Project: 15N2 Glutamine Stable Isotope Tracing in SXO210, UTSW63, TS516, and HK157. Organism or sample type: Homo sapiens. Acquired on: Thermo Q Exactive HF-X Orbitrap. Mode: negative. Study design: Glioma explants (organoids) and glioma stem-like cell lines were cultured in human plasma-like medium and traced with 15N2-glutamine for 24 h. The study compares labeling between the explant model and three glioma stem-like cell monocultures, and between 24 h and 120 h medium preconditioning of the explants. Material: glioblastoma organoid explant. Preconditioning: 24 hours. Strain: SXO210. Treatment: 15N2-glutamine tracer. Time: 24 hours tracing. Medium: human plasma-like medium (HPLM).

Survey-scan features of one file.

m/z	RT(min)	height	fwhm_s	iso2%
844.570	1.18	3.1e5	16	-
697.489	1.18	2.6e5	11	-
298.247	1.18	2.6e5	10	-
283.291	1.18	2.4e5	7	-
163.065	1.18	2.4e5	15	-
792.539	1.20	5.4e5	17	-
772.527	1.20	5.0e5	15	-
339.254	1.20	4.6e5	15	-
173.082	1.20	4.0e5	11	-
255.256	1.20	3.5e5	11	-
93.035	1.20	3.5e5	26	-
317.250	1.20	3.4e5	12	-
255.209	1.20	3.1e5	12	-
255.245	1.20	2.9e5	7	-
283.228	1.20	2.8e5	9	-
295.155	1.20	2.5e5	11	-
804.576	1.20	2.4e5	18	-
790.540	1.20	2.3e5	9	-
267.233	1.22	6.2e5	12	-
277.217	1.22	6.1e5	11	-
778.576	1.22	4.9e5	11	-
201.904	1.22	4.8e5	40	-
277.144	1.22	4.7e5	14	-
842.555	1.22	4.0e5	12	-
105.962	1.22	3.9e5	10	-
816.576	1.22	3.6e5	16	-
313.238	1.22	3.4e5	24	-
673.481	1.22	3.2e5	16	-
113.061	1.22	2.7e5	19	-
840.576	1.22	2.6e5	10	-
381.374	1.22	2.5e5	9	-
165.024	1.22	2.4e5	17	-
844.607	1.22	2.4e5	17	-
415.322	1.22	1.9e5	6	-
325.292	1.22	1.8e5	11	-
345.281	1.22	1.7e5	7	-
225.282	1.24	6.3e5	15	-
726.544	1.24	5.8e5	14	-
283.178	1.24	4.6e5	9	-
846.587	1.24	4.6e5	14	-
195.139	1.24	4.5e5	12	-
237.080	1.24	4.2e5	19	-
135.974	1.24	4.1e5	16	-
337.236	1.24	3.9e5	16	-
149.061	1.24	3.9e5	16	-
790.560	1.24	3.8e5	9	-
777.563	1.24	3.6e5	11	-
744.555	1.24	3.3e5	23	-
255.124	1.24	3.2e5	17	-
283.191	1.24	2.9e5	34	-
129.019	1.24	2.9e5	19	-
226.181	1.24	2.7e5	16	-
419.257	1.24	2.7e5	10	-
764.523	1.24	2.7e5	8	-
854.592	1.24	2.3e5	14	-
683.474	1.24	2.3e5	9	-
698.493	1.24	2.2e5	10	-
312.254	1.24	2.1e5	9	-
766.540	1.26	6.7e5	15	-
184.984	1.26	5.5e5	28	-
118.992	1.26	5.4e5	10	-
699.497	1.26	5.2e5	18	-
728.560	1.26	4.4e5	10	-
221.154	1.26	4.4e5	14	-
239.096	1.26	4.2e5	8	-
88.004	1.26	3.8e5	167	-
241.039	1.26	3.1e5	15	-
819.559	1.26	2.8e5	14	-
656.446	1.26	2.6e5	13	-
99.045	1.26	2.5e5	25	-
79.957	1.26	2.5e5	10	-
311.126	1.26	2.4e5	10	-
848.602	1.26	2.1e5	20	-
344.135	1.26	1.9e5	10	-
284.223	1.26	1.6e5	10	-
700.529	1.28	6.5e5	19	-
239.092	1.28	6.3e5	12	-
255.243	1.28	4.1e5	10	-
111.937	1.28	3.7e5	42	-
151.113	1.28	3.4e5	15	-
742.539	1.28	3.4e5	17	-
255.197	1.28	3.2e5	11	-
223.064	1.28	2.5e5	18	-
168.999	1.28	2.3e5	28	-
533.288	1.28	2.1e5	14	-
271.228	1.30	6.6e5	27	-
225.186	1.30	6.2e5	12	-
138.944	1.30	4.2e5	31	-
257.176	1.30	3.6e5	11	-
243.196	1.30	2.7e5	23	-
241.054	1.30	2.6e5	6	-
114.019	1.30	2.5e5	28	-
311.223	1.30	2.2e5	25	-
716.524	1.30	1.9e5	8	-
333.155	1.30	1.7e5	9	-
76.957	1.30	1.4e5	14	-
555.273	1.32	5.3e5	16	-
641.427	1.32	4.7e5	17	-
220.147	1.32	3.7e5	14	-
155.071	1.32	3.3e5	15	-
